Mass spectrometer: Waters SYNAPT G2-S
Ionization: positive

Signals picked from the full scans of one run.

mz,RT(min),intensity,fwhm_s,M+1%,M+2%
909.708,13.02,4.0e2,5,-,-
549.412,13.03,3.0e3,4,29,-
355.285,13.03,1.4e3,9,-,-
304.300,13.03,9.6e2,59,-,-
882.687,13.03,5.2e2,6,-,-
520.415,13.03,5.1e2,4,-,-
133.087,13.03,3.8e2,8,-,-
908.709,13.03,3.6e2,6,-,-
544.456,13.05,3.2e3,5,27,-
131.064,13.05,2.0e3,9,-,-
355.284,13.05,1.6e3,11,-,-
124.087,13.05,1.6e3,7,-,-
483.221,13.05,8.0e2,5,-,-
383.315,13.05,7.8e2,5,-,-
187.145,13.05,7.0e2,6,-,-
240.232,13.05,5.7e2,10,-,-
149.074,13.05,5.5e2,7,-,-
165.113,13.05,5.0e2,7,-,-
277.191,13.05,3.6e2,17,-,-
150.113,13.07,1.0e3,5,-,-
194.118,13.07,9.1e2,5,-,-
356.281,13.07,8.6e2,5,-,-
122.072,13.07,8.1e2,6,-,-
159.059,13.07,6.0e2,6,-,-
133.064,13.07,6.0e2,15,-,-
379.194,13.07,5.5e2,6,-,-
144.049,13.07,4.5e2,3,-,-
189.114,13.07,3.7e2,37,-,-
255.219,13.09,3.1e3,5,30,-
247.167,13.09,5.4e2,4,-,-
130.966,13.09,5.0e2,4,-,-
230.141,13.09,4.6e2,6,-,-
297.144,13.09,4.0e2,5,-,-
376.820,13.10,7.9e3,3,-,-
139.988,13.10,7.0e3,4,-,-
232.891,13.10,6.9e3,3,-,-
250.860,13.10,6.5e3,3,-,-
506.777,13.10,5.9e3,3,-,-
344.874,13.10,3.5e3,3,-,-
160.965,13.10,3.3e3,5,-,-
100.957,13.10,3.2e3,4,-,-
234.886,13.10,3.1e3,3,-,-
141.984,13.10,2.8e3,3,-,-
247.865,13.10,2.8e3,3,-,-
228.895,13.10,2.7e3,3,-,-
290.922,13.10,2.7e3,4,-,-
198.940,13.10,2.7e3,3,-,-
186.901,13.10,2.6e3,3,-,-
122.964,13.10,2.5e3,3,-,-
245.865,13.10,2.4e3,3,-,-
260.889,13.10,2.3e3,3,-,-
274.947,13.10,2.1e3,3,-,-
202.895,13.10,1.6e3,3,-,-
103.956,13.10,1.6e3,6,-,-
298.878,13.10,1.5e3,4,-,-
110.009,13.10,1.3e3,3,-,-
144.983,13.10,1.3e3,5,-,-
115.979,13.10,1.2e3,4,-,-
124.964,13.10,1.1e3,3,-,-
105.954,13.10,9.5e2,5,-,-
156.889,13.10,7.4e2,4,-,-
114.960,13.10,7.0e2,5,-,-
390.847,13.10,5.7e2,4,-,-
146.981,13.10,4.7e2,5,-,-
159.968,13.10,4.0e2,4,-,-
125.987,13.12,4.8e3,7,-,-
244.917,13.12,2.4e3,4,-,-
144.992,13.12,2.4e3,16,-,-
140.962,13.12,7.1e2,4,-,-
192.940,13.12,7.0e2,4,-,-
138.960,13.12,6.9e2,5,-,-
182.962,13.12,5.8e2,5,-,-
208.914,13.14,6.3e2,4,-,-
220.935,13.14,5.0e2,4,-,-
190.944,13.15,1.0e3,40,-,-
220.920,13.15,6.7e2,3,-,-
1170.266,13.20,7.8e3,5,-,-
1039.510,13.20,7.3e3,6,93,-
1101.484,13.20,6.8e3,8,-,-
985.540,13.20,6.5e3,6,-,-
1101.543,13.20,6.5e3,6,-,-
985.593,13.20,6.5e3,5,-,-
1040.296,13.20,6.4e3,5,-,-
1101.366,13.20,5.8e3,5,-,-
1036.677,13.20,5.7e3,6,-,-
1166.267,13.20,5.6e3,5,-,-
1100.483,13.20,5.3e3,5,-,-
1170.076,13.20,5.3e3,5,-,-
1097.598,13.20,5.2e3,6,-,-
1036.627,13.20,5.2e3,5,-,-
1039.402,13.20,5.1e3,6,-,-
1170.517,13.20,4.8e3,6,-,-
1097.542,13.20,4.6e3,5,-,-
1169.327,13.20,4.6e3,6,84,-
1040.621,13.20,4.5e3,6,-,-
1101.248,13.20,4.5e3,5,-,-
985.695,13.20,4.4e3,5,-,-
1169.261,13.20,4.4e3,6,-,-
1166.514,13.20,4.4e3,6,-,-
936.414,13.20,4.4e3,6,-,-
